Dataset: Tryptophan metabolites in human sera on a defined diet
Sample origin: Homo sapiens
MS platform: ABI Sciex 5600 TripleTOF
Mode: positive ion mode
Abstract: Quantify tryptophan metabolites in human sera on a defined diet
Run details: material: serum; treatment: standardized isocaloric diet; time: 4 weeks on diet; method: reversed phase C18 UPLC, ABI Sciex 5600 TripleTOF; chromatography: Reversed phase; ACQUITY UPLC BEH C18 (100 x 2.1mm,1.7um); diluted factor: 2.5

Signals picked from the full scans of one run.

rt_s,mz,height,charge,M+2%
978,253.207,1.1e2,-,-
978,474.411,1.1e2,-,-
980,449.418,1.1e3,1,-
980,236.191,6.0e2,-,-
980,431.331,4.6e2,-,-
980,373.319,3.9e2,-,-
980,197.175,2.8e2,-,-
980,345.326,2.1e2,-,-
980,177.146,2.0e2,-,-
980,69.999,1.8e2,-,-
980,374.288,1.7e2,-,-
980,118.097,1.5e2,-,-
980,179.162,1.5e2,-,-
980,161.149,1.2e2,-,-
980,111.127,7.6e1,-,-
982,488.543,9.1e2,1,-
982,214.203,7.7e2,-,-
982,364.302,7.2e2,2,-
982,247.270,5.1e2,-,-
982,213.208,2.4e2,-,-
982,301.179,2.1e2,-,-
982,185.173,2.0e2,-,-
982,297.275,1.7e2,-,-
982,251.227,1.7e2,-,-
982,157.138,1.5e2,-,-
982,279.126,1.4e2,-,-
982,213.171,1.2e2,-,-
982,171.156,1.2e2,-,-
982,185.134,1.2e2,-,-
982,399.403,1.0e2,-,-
982,318.236,8.2e1,-,-
984,387.301,5.6e2,-,-
984,373.289,3.0e2,2,-
984,239.264,2.9e2,-,-
984,393.808,2.5e2,-,-
984,315.291,1.7e2,-,-
984,136.075,1.4e2,-,-
984,143.973,1.3e2,-,-
984,463.438,1.3e2,-,-
987,475.445,9.5e2,1,-
987,377.312,9.1e2,-,-
987,250.281,4.2e2,-,-
987,338.315,2.8e2,-,-
987,335.255,2.0e2,-,-
987,369.358,1.9e2,-,-
987,423.402,1.6e2,-,-
987,296.220,9.8e1,-,-
987,273.197,8.7e1,-,-
989,499.390,9.4e2,-,-
989,153.143,9.2e2,-,-
989,396.300,8.0e2,1,-
989,121.112,5.8e2,-,-
989,81.076,4.9e2,-,-
989,95.093,4.4e2,-,-
989,208.153,4.2e2,-,-
989,306.314,4.1e2,-,-
989,409.318,4.0e2,2,-
989,322.312,3.8e2,-,-
989,137.145,3.6e2,-,-
989,91.061,3.3e2,-,-
989,123.128,2.8e2,-,-
989,169.140,2.3e2,-,-
989,107.094,2.1e2,-,-
989,256.257,1.9e2,-,-
989,179.125,1.8e2,-,-
989,278.242,1.1e2,-,-
989,167.159,9.6e1,-,-
989,189.184,8.3e1,-,-
991,242.239,1.2e3,1,-
991,240.223,5.0e2,-,-
991,448.322,2.4e2,-,-
991,207.197,1.8e2,-,-
991,225.209,1.6e2,-,-
991,300.297,1.6e2,-,-
991,415.410,1.2e2,-,-
994,264.224,3.8e2,-,-
994,371.273,2.6e2,-,-
994,327.240,2.3e2,-,-
994,430.369,2.2e2,-,-
994,410.815,9.6e1,-,-
994,284.326,8.5e1,-,-
994,355.115,8.3e1,-,-
996,264.298,5.6e2,-,-
996,400.363,3.9e2,-,-
996,283.208,3.1e2,-,-
996,379.325,2.8e2,-,-
996,433.378,2.6e2,-,-
996,308.283,2.4e2,-,-
996,312.327,2.1e2,-,-
996,257.277,1.7e2,-,-
996,419.403,1.6e2,-,-
996,195.143,1.3e2,-,-
996,349.328,1.2e2,-,-
996,318.269,1.0e2,-,-
998,198.206,8.1e2,-,-
998,261.251,5.2e2,-,-
998,163.164,3.8e2,-,-
998,384.323,2.8e2,-,-
998,69.049,2.1e2,-,-
998,358.345,1.9e2,-,-
